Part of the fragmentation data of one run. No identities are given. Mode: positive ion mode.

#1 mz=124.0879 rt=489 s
m_z <- c(82.071, 83.063, 84.053, 115.964, 124.087)
height <- c(1.8, 1.7, 1.1, 1.7, 100.0)

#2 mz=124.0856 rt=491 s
m_z <- c(83.062, 84.085, 124.087)
height <- c(4.0, 2.0, 100.0)

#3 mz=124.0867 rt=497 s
m_z <- c(83.063, 84.045, 116.971, 124.087)
height <- c(3.0, 2.6, 2.3, 100.0)

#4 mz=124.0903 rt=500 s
m_z <- c(83.058, 107.058, 115.964, 124.087)
height <- c(1.1, 0.8, 1.0, 100.0)

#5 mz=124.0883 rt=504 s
m_z <- c(83.061, 124.087)
height <- c(4.9, 100.0)

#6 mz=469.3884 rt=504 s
m_z <- c(89.059, 151.070, 184.060, 210.087, 239.145, 244.022, 259.205, 284.795, 285.109, 296.894, 311.183, 362.894, 439.712, 445.038, 451.383, 459.826, 467.322, 469.386)
height <- c(6.3, 7.0, 9.0, 7.7, 6.7, 9.7, 6.0, 6.7, 6.0, 8.0, 7.0, 7.3, 7.0, 10.0, 7.3, 12.3, 13.0, 100.0)

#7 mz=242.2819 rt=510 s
m_z <- c(85.102, 99.117, 158.864, 159.103, 184.982, 199.073, 201.109, 233.150, 242.283)
height <- c(12.4, 4.6, 3.7, 4.6, 8.0, 6.4, 8.0, 6.0, 100.0)

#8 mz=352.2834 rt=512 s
m_z <- c(82.067, 90.976, 124.986, 125.003, 151.098, 167.081, 184.073, 185.077, 186.066, 239.233, 264.266, 265.267, 266.279, 270.801, 282.822, 324.926, 343.292, 343.767)
height <- c(4.0, 6.1, 5.1, 11.7, 4.0, 6.8, 100.0, 16.3, 4.2, 7.9, 57.1, 6.2, 4.6, 4.4, 4.0, 5.1, 4.0, 4.6)

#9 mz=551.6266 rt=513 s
m_z <- c(121.106, 177.157, 180.101, 209.869, 228.164, 282.280, 296.254, 298.349, 300.355, 316.106, 327.216, 334.156, 445.421, 530.839, 535.533, 548.634, 549.335, 551.632)
height <- c(3.6, 4.1, 5.0, 5.6, 5.6, 11.9, 5.9, 17.5, 4.7, 4.0, 4.0, 4.7, 4.7, 3.8, 5.4, 4.0, 4.0, 100.0)

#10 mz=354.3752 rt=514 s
m_z <- c(82.066, 83.086, 88.077, 113.028, 125.003, 133.083, 137.137, 138.135, 184.072, 185.074, 234.175, 241.248, 264.267, 265.268, 287.215, 343.256, 343.785, 344.297)
height <- c(5.2, 3.9, 3.9, 4.2, 12.8, 4.0, 4.0, 3.9, 100.0, 9.7, 7.7, 4.3, 50.1, 9.6, 6.5, 4.2, 5.4, 8.0)

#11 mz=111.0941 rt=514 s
m_z <- c(88.005, 89.006, 91.008, 97.010, 98.006, 99.090, 105.993, 106.016, 107.018, 109.018, 111.092)
height <- c(14.9, 14.1, 8.0, 100.0, 30.7, 11.3, 8.3, 32.1, 16.3, 23.2, 31.5)

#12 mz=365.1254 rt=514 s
m_z <- c(90.978, 184.076, 226.952, 317.128, 319.203, 353.832, 363.318)
height <- c(100.0, 60.2, 21.7, 19.3, 30.1, 22.9, 28.9)

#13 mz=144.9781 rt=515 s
m_z <- c(104.939, 121.966, 123.963, 131.962, 144.982)
height <- c(3.2, 100.0, 11.7, 5.0, 36.4)

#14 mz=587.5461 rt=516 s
m_z <- c(89.061, 117.088, 118.075, 158.878, 167.030, 223.138, 237.120, 245.933, 254.211, 272.107, 289.949, 302.825, 318.029, 381.045, 475.984, 558.013, 566.543, 585.444)
height <- c(50.0, 46.5, 53.4, 41.4, 51.7, 53.4, 31.0, 34.5, 51.7, 32.7, 39.6, 37.9, 46.5, 36.2, 34.5, 100.0, 36.2, 44.8)

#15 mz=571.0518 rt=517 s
m_z <- c(87.045, 140.068, 202.986, 273.180, 275.000, 284.302, 299.886, 311.283, 393.281, 490.015, 509.719, 528.664, 537.980, 556.986, 566.599, 568.561, 569.305, 571.053)
height <- c(9.4, 9.4, 9.7, 13.9, 8.4, 16.8, 10.7, 8.4, 9.4, 9.1, 14.9, 8.1, 8.7, 10.0, 10.4, 19.7, 11.7, 100.0)

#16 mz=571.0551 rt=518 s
m_z <- c(81.031, 87.047, 117.090, 244.174, 247.842, 280.858, 284.277, 295.305, 301.309, 342.768, 434.421, 524.863, 526.036, 561.667, 569.013, 569.327, 569.445, 571.059)
height <- c(10.3, 12.4, 19.9, 15.8, 16.8, 16.1, 10.0, 15.1, 10.7, 11.7, 9.3, 8.9, 10.0, 11.0, 10.3, 9.6, 11.7, 100.0)

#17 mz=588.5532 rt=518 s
m_z <- c(82.945, 115.970, 146.914, 221.926, 284.912, 285.959, 327.339, 332.311, 337.177, 359.911, 416.282, 522.722, 558.015, 559.029, 559.558, 585.308, 586.052, 588.549)
height <- c(11.9, 15.0, 10.1, 10.6, 11.9, 11.9, 17.2, 12.3, 11.5, 11.0, 11.5, 13.2, 18.1, 14.1, 11.5, 14.1, 27.8, 100.0)

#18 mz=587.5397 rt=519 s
m_z <- c(75.044, 85.104, 225.932, 242.841, 243.945, 245.939, 287.949, 319.893, 354.903, 421.233, 475.974, 487.736, 503.707, 585.279, 585.402, 585.508, 585.592, 587.544)
height <- c(3.7, 3.0, 3.7, 2.9, 3.6, 3.2, 4.0, 5.1, 3.9, 3.3, 2.8, 4.3, 3.9, 3.3, 4.0, 3.5, 3.9, 100.0)

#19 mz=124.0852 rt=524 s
m_z <- c(115.966, 116.975, 124.087)
height <- c(1.0, 2.1, 100.0)

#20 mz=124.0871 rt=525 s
m_z <- c(83.062, 107.061, 115.963, 116.973, 124.087)
height <- c(2.1, 1.0, 1.7, 3.3, 100.0)

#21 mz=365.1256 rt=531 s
m_z <- c(130.089, 137.084, 157.104, 158.961, 184.062, 226.959, 227.970, 251.079, 254.075, 264.265, 289.211, 294.083, 305.168, 356.884, 363.156, 363.209, 363.365)
height <- c(39.6, 43.1, 27.6, 46.6, 39.6, 100.0, 48.3, 32.8, 48.3, 41.4, 58.6, 41.4, 39.6, 51.7, 29.3, 53.5, 39.6)

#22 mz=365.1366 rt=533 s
m_z <- c(85.104, 90.979, 133.039, 158.963, 165.073, 184.174, 184.893, 223.181, 226.950, 227.921, 239.089, 243.094, 252.876, 254.146, 308.168, 363.162, 363.297, 365.135)
height <- c(13.4, 12.3, 5.7, 6.9, 4.6, 7.1, 6.0, 5.1, 24.3, 7.7, 6.9, 6.0, 8.0, 8.0, 10.0, 11.4, 5.7, 100.0)

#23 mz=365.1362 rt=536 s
m_z <- c(90.977, 107.968, 135.973, 158.927, 158.962, 182.887, 191.004, 226.948, 237.104, 242.845, 284.291, 298.932, 309.129, 316.749, 318.887, 336.902, 363.287, 365.137)
height <- c(13.5, 10.0, 7.7, 6.1, 10.3, 8.1, 13.2, 13.2, 6.5, 10.0, 5.5, 6.8, 11.9, 15.2, 14.8, 5.2, 9.0, 100.0)

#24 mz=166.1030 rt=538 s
m_z <- c(83.062, 107.050, 109.081, 124.087, 125.087, 166.101)
height <- c(7.2, 7.2, 6.7, 100.0, 15.0, 83.5)

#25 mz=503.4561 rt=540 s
m_z <- c(102.079, 108.998, 133.980, 145.021, 170.966, 184.069, 184.886, 185.892, 209.111, 226.938, 334.830, 338.949, 457.272, 501.295, 501.337, 501.392, 501.822, 503.456)
height <- c(11.8, 7.6, 11.2, 9.1, 6.6, 10.3, 17.5, 6.6, 6.9, 7.6, 9.1, 7.6, 9.7, 11.2, 23.0, 15.1, 8.5, 100.0)

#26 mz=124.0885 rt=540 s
m_z <- c(83.060, 107.061, 115.958, 116.973, 122.059, 122.083, 124.087)
height <- c(1.2, 0.7, 0.6, 0.6, 0.5, 0.7, 100.0)

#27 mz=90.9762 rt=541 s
m_z <- c(88.004, 88.930, 89.003)
height <- c(100.0, 49.2, 33.8)

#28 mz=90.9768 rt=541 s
m_z <- c(88.004, 88.024, 88.994)
height <- c(71.4, 88.6, 100.0)

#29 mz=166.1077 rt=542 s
m_z <- c(97.069, 109.075, 123.076, 124.085, 125.072, 149.084, 164.122)
height <- c(19.3, 14.5, 22.1, 100.0, 11.7, 22.1, 16.5)

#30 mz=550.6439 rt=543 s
m_z <- c(158.947, 158.967, 169.043, 191.886, 214.038, 216.924, 242.846, 282.284, 296.328, 298.343, 337.107, 416.869, 483.364, 497.515, 547.214, 547.381, 547.438, 549.006)
height <- c(14.9, 16.0, 20.7, 14.4, 16.0, 17.6, 12.8, 22.9, 14.9, 100.0, 15.4, 14.4, 12.8, 17.0, 12.8, 12.2, 13.3, 16.5)

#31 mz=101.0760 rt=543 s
m_z <- c(98.001, 101.072)
height <- c(7.4, 100.0)

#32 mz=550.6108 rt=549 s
m_z <- c(80.954, 90.966, 90.980, 151.142, 158.967, 216.923, 234.177, 267.053, 298.349, 340.881, 345.227, 385.223, 385.726, 408.792, 530.331, 534.413, 543.921, 548.417)
height <- c(15.0, 9.8, 16.0, 9.4, 10.7, 20.9, 7.5, 8.8, 100.0, 9.8, 8.5, 9.1, 7.5, 8.5, 8.5, 9.8, 8.8, 9.8)

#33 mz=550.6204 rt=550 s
m_z <- c(81.032, 82.940, 119.882, 172.025, 186.885, 216.919, 226.949, 296.325, 298.339, 350.792, 384.755, 423.776, 481.553, 505.031, 505.917, 530.413, 548.049, 548.605)
height <- c(54.0, 54.0, 66.0, 52.0, 56.0, 76.0, 68.0, 100.0, 92.0, 62.0, 62.0, 70.0, 70.0, 60.0, 64.0, 62.0, 92.0, 60.0)

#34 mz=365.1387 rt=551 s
m_z <- c(90.976, 119.086, 126.028, 128.954, 158.963, 182.896, 184.070, 193.070, 223.130, 226.947, 252.874, 285.055, 294.989, 340.145, 363.176, 365.141)
height <- c(20.0, 6.4, 6.7, 5.1, 13.6, 5.6, 4.6, 5.4, 5.4, 9.2, 9.2, 4.6, 4.4, 5.4, 17.4, 100.0)

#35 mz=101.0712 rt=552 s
m_z <- c(84.093, 99.012, 101.073)
height <- c(6.8, 12.9, 100.0)

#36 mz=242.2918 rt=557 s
m_z <- c(85.103, 90.983, 99.122, 144.053, 214.159)
height <- c(100.0, 37.8, 26.8, 34.2, 24.4)

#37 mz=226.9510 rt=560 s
m_z <- c(90.977, 116.970, 117.980, 158.963, 159.964, 160.972, 161.971, 169.031, 179.979, 181.978, 195.922)
height <- c(100.0, 3.8, 19.8, 47.7, 5.5, 4.9, 3.6, 4.0, 10.3, 4.6, 4.2)

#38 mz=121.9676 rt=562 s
m_z <- c(82.065, 94.065, 121.966)
height <- c(5.1, 3.5, 100.0)

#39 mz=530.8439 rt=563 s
m_z <- c(83.086, 90.979, 152.965, 158.964, 161.019, 190.897, 191.009, 191.901, 195.098, 226.952, 258.962, 279.212, 295.027, 302.804, 353.129, 466.991, 492.984, 493.044)
height <- c(6.2, 16.7, 5.8, 20.7, 5.8, 6.2, 6.0, 6.0, 6.8, 100.0, 7.0, 6.2, 5.6, 5.8, 7.2, 6.2, 8.1, 6.8)

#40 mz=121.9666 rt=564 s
m_z <- c(82.067, 121.967)
height <- c(6.6, 100.0)

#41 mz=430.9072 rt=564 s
m_z <- c(80.950, 90.976, 158.966, 182.052, 184.890, 190.057, 226.921, 226.953, 227.958, 228.969, 241.048, 261.980, 295.155, 316.970, 320.860, 362.918, 392.994, 429.319)
height <- c(14.9, 22.1, 34.8, 9.8, 20.7, 7.2, 8.9, 100.0, 12.6, 10.3, 7.2, 7.2, 6.9, 9.2, 13.5, 11.8, 9.2, 21.6)

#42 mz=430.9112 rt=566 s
m_z <- c(80.951, 90.977, 140.066, 158.965, 179.030, 226.892, 226.951, 227.942, 236.139, 260.959, 305.006, 319.803, 329.240, 388.926, 413.226, 428.951, 429.284, 429.317)
height <- c(7.0, 20.8, 6.7, 7.6, 6.5, 5.4, 100.0, 7.6, 5.7, 11.9, 7.0, 7.6, 6.5, 5.7, 5.4, 7.6, 15.9, 8.6)

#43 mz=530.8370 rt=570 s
m_z <- c(90.977, 98.917, 132.986, 135.002, 158.966, 190.903, 191.905, 197.058, 226.952, 270.978, 302.890, 346.786, 352.800, 366.851, 507.435, 528.253, 529.252, 529.321)
height <- c(31.5, 8.0, 11.7, 10.4, 18.7, 6.9, 8.8, 8.3, 100.0, 7.2, 10.7, 6.7, 7.7, 6.4, 8.8, 8.0, 9.6, 7.2)

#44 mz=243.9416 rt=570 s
m_z <- c(107.964, 133.976, 158.959, 160.087, 180.922, 184.896, 185.068, 242.075, 242.283)
height <- c(10.3, 9.0, 5.2, 4.3, 5.7, 9.5, 6.5, 4.6, 100.0)

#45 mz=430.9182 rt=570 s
m_z <- c(80.950, 90.976, 140.065, 148.007, 158.966, 159.008, 184.879, 191.055, 224.996, 226.952, 306.933, 345.252, 362.930, 363.086, 371.207, 407.958, 429.284, 429.318)
height <- c(7.6, 45.5, 7.4, 5.5, 40.5, 6.2, 5.7, 7.6, 5.7, 100.0, 5.7, 6.2, 6.2, 10.2, 5.7, 6.4, 13.6, 11.7)

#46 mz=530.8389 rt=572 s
m_z <- c(90.978, 144.988, 158.904, 158.965, 186.896, 197.113, 226.952, 234.012, 258.001, 298.941, 328.896, 365.020, 447.217, 460.072, 464.787, 490.860, 529.174, 529.335)
height <- c(15.7, 4.7, 4.9, 23.4, 5.1, 4.0, 100.0, 4.0, 5.1, 4.2, 4.9, 4.5, 4.5, 5.5, 4.2, 4.2, 5.5, 5.5)

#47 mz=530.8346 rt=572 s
m_z <- c(90.978, 158.964, 184.873, 200.959, 217.081, 226.952, 230.999, 252.882, 257.033, 296.868, 324.803, 339.149, 352.797, 362.923, 394.884, 419.926, 485.310, 529.320)
height <- c(23.5, 35.7, 7.0, 7.0, 8.2, 100.0, 6.1, 6.1, 9.8, 10.3, 5.8, 7.0, 7.7, 11.2, 5.8, 7.9, 6.3, 5.8)

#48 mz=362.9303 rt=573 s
m_z <- c(80.948, 90.976, 118.972, 140.070, 140.917, 158.829, 158.959, 158.998, 178.100, 184.862, 184.890, 206.896, 226.952, 227.955, 274.171, 280.955, 294.938, 361.119)
height <- c(13.8, 62.4, 9.8, 5.8, 6.4, 7.3, 23.5, 5.8, 5.5, 7.3, 5.5, 5.8, 100.0, 7.0, 6.1, 10.1, 7.0, 13.1)

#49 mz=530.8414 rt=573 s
m_z <- c(89.060, 90.976, 105.990, 158.965, 203.066, 226.951, 227.959, 243.066, 293.066, 310.881, 316.844, 326.890, 336.973, 378.978, 396.925, 460.967, 462.916, 529.341)
height <- c(5.1, 15.7, 4.9, 40.7, 4.9, 100.0, 4.5, 5.9, 4.7, 4.1, 5.7, 4.3, 4.9, 4.5, 5.9, 6.5, 4.7, 4.7)

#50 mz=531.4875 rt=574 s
m_z <- c(90.978, 104.014, 135.007, 158.966, 174.015, 186.125, 190.905, 196.860, 216.926, 226.953, 227.955, 295.892, 350.809, 352.801, 363.975, 403.092, 470.987, 531.486)
height <- c(14.0, 4.3, 4.5, 26.7, 4.8, 4.9, 6.5, 4.8, 5.6, 100.0, 4.6, 4.9, 4.6, 13.3, 5.9, 5.9, 4.9, 54.9)

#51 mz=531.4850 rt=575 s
m_z <- c(90.978, 158.963, 184.887, 190.907, 226.922, 226.951, 227.216, 251.861, 362.927, 531.488)
height <- c(10.0, 10.5, 5.0, 2.8, 3.7, 91.8, 3.8, 3.0, 4.5, 100.0)

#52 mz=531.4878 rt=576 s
m_z <- c(90.978, 158.964, 172.975, 199.091, 226.908, 226.952, 256.968, 258.907, 272.262, 284.811, 309.130, 320.868, 342.906, 342.969, 362.915, 492.982, 529.420, 531.487)
height <- c(6.9, 12.3, 2.0, 2.6, 3.2, 49.5, 1.9, 2.1, 2.0, 1.9, 2.0, 2.9, 1.9, 1.8, 2.1, 1.9, 6.4, 100.0)

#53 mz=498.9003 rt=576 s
m_z <- c(90.978, 120.995, 135.000, 150.012, 158.964, 162.995, 165.932, 180.992, 182.026, 226.951, 228.955, 345.248, 430.842, 456.075, 467.784, 496.348, 497.029, 497.359)
height <- c(17.4, 10.4, 9.0, 10.7, 16.3, 7.3, 9.6, 6.7, 7.9, 100.0, 8.7, 7.9, 6.7, 7.0, 8.1, 8.1, 8.4, 13.5)

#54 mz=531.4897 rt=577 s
m_z <- c(90.977, 120.989, 129.980, 131.951, 158.965, 192.958, 226.952, 227.957, 258.912, 287.012, 294.862, 351.308, 362.910, 394.886, 420.784, 460.929, 529.163, 531.485)
height <- c(47.7, 6.4, 5.4, 5.7, 35.3, 5.4, 100.0, 5.7, 5.7, 8.1, 5.9, 5.4, 7.4, 5.7, 5.4, 6.7, 5.9, 77.5)

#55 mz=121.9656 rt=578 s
m_z <- c(120.964, 121.088, 121.968, 122.045, 122.094)
height <- c(5.8, 7.4, 100.0, 4.9, 4.9)

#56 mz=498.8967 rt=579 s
m_z <- c(87.045, 90.977, 132.977, 135.006, 152.036, 158.965, 191.027, 195.976, 204.080, 226.952, 258.918, 292.003, 300.984, 340.185, 362.929, 428.081, 479.384, 497.179)
height <- c(8.0, 29.3, 10.3, 8.3, 7.3, 60.0, 10.0, 8.0, 8.0, 100.0, 9.3, 16.0, 7.7, 7.7, 11.7, 8.3, 9.0, 10.0)

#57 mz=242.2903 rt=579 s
m_z <- c(85.104, 158.963, 172.112, 172.981, 174.104, 183.090, 186.088, 218.093)
height <- c(79.3, 75.9, 72.4, 86.2, 100.0, 86.2, 58.6, 82.8)

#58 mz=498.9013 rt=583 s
m_z <- c(90.978, 158.964, 160.035, 197.072, 208.980, 216.911, 226.953, 268.970, 294.935, 316.979, 320.866, 357.187, 362.229, 362.929, 370.064, 440.974, 495.352, 495.809)
height <- c(51.9, 12.1, 8.3, 8.0, 9.7, 9.4, 100.0, 8.3, 9.7, 9.7, 9.4, 12.4, 7.7, 13.9, 8.6, 8.6, 8.9, 11.5)

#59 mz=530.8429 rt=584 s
m_z <- c(90.974, 156.950, 158.965, 171.996, 190.898, 195.972, 212.043, 223.173, 226.952, 228.943, 252.866, 291.884, 294.950, 298.885, 300.136, 401.016, 462.983, 529.038)
height <- c(4.0, 4.2, 31.7, 4.2, 4.3, 3.8, 3.8, 5.5, 100.0, 3.8, 5.3, 5.5, 3.8, 4.7, 4.0, 4.8, 6.0, 5.2)

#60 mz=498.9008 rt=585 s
m_z <- c(90.978, 99.043, 117.092, 138.130, 158.964, 162.901, 164.873, 226.953, 270.015, 294.918, 295.964, 296.986, 302.033, 328.906, 362.927, 363.889, 397.253, 497.198)
height <- c(52.1, 11.9, 6.2, 10.2, 21.7, 6.0, 7.6, 100.0, 7.1, 7.6, 6.2, 5.7, 8.1, 6.7, 6.4, 8.1, 6.0, 9.0)

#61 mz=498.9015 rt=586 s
m_z <- c(90.977, 91.984, 158.964, 169.029, 207.955, 208.920, 226.909, 226.953, 227.959, 256.924, 266.940, 273.050, 362.112, 362.927, 405.264, 418.997, 430.913, 454.985)
height <- c(65.7, 9.6, 32.0, 7.9, 7.9, 9.1, 7.9, 100.0, 7.9, 7.9, 8.8, 7.9, 9.6, 24.6, 7.9, 7.9, 9.9, 14.7)

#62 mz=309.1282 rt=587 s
m_z <- c(82.946, 87.978, 90.978, 172.980, 175.033, 184.869, 222.979, 240.966, 288.840, 307.154, 309.129)
height <- c(7.0, 6.5, 14.9, 18.3, 6.5, 5.1, 7.0, 5.6, 5.1, 7.9, 100.0)

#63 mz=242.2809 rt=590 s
m_z <- c(85.100, 107.954, 107.972, 157.126, 172.982, 242.284)
height <- c(2.2, 4.4, 3.0, 2.5, 4.7, 100.0)

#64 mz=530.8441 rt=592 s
m_z <- c(82.942, 90.976, 142.912, 158.962, 195.969, 226.914, 226.953, 269.968, 325.940, 328.920, 339.160, 392.151, 424.899, 463.156, 463.999, 465.010, 528.993, 530.846)
height <- c(5.0, 33.6, 5.0, 63.3, 5.6, 4.6, 100.0, 5.6, 5.6, 6.7, 5.2, 5.0, 4.8, 4.8, 8.4, 7.9, 5.6, 5.2)

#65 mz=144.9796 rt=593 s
m_z <- c(121.966, 123.966, 131.962, 144.982)
height <- c(100.0, 4.9, 12.1, 15.6)

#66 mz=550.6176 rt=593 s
m_z <- c(80.948, 82.945, 216.924, 226.948, 243.944, 276.955, 280.910, 294.931, 296.338, 298.242, 298.345, 299.355, 312.940, 313.015, 345.171, 345.242, 467.301, 481.206)
height <- c(22.6, 9.8, 17.4, 14.9, 19.6, 10.2, 13.2, 10.6, 14.5, 13.2, 100.0, 16.6, 10.2, 16.6, 19.1, 15.7, 10.6, 17.9)

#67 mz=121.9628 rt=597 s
m_z <- c(90.933, 105.070, 121.966)
height <- c(5.9, 5.6, 100.0)

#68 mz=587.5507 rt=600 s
m_z <- c(106.969, 132.985, 158.960, 166.055, 216.927, 226.950, 279.877, 315.192, 352.907, 353.060, 354.898, 382.993, 413.903, 522.955, 530.009, 540.801, 584.523, 587.549)
height <- c(6.8, 6.1, 21.2, 6.4, 16.5, 10.6, 6.1, 8.0, 17.9, 5.9, 7.6, 6.8, 6.6, 7.8, 7.3, 8.3, 5.9, 100.0)

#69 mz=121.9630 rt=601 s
m_z <- c(96.083, 107.024, 121.966)
height <- c(4.8, 5.6, 100.0)

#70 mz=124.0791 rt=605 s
m_z <- c(83.061, 84.057, 100.949, 107.057, 121.964)
height <- c(100.0, 25.0, 29.0, 21.0, 20.0)

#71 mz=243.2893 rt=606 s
m_z <- c(85.103, 90.976, 107.954, 107.972, 130.094, 135.991, 161.096, 163.099, 175.029, 196.975, 243.290)
height <- c(30.3, 20.6, 15.5, 54.2, 14.8, 18.7, 21.3, 17.4, 14.2, 14.8, 100.0)

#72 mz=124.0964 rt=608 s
m_z <- c(82.067, 83.060, 84.041, 84.058, 104.989)
height <- c(33.3, 58.3, 50.0, 100.0, 95.8)

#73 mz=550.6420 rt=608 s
m_z <- c(80.950, 140.072, 145.933, 158.965, 184.890, 226.952, 229.142, 242.985, 243.994, 247.092, 284.815, 298.349, 304.943, 346.239, 453.886, 492.955, 535.924, 548.272)
height <- c(10.7, 10.2, 10.7, 20.9, 9.8, 27.5, 9.8, 15.2, 9.8, 11.1, 9.8, 100.0, 12.3, 10.7, 10.2, 12.7, 11.1, 11.9)

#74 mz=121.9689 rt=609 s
m_z <- c(121.967, 122.069, 122.098)
height <- c(100.0, 12.3, 14.8)

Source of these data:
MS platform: impact
Study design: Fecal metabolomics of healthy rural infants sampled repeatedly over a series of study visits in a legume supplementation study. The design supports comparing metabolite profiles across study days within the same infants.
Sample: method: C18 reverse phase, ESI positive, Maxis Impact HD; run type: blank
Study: Malawi Legume Study
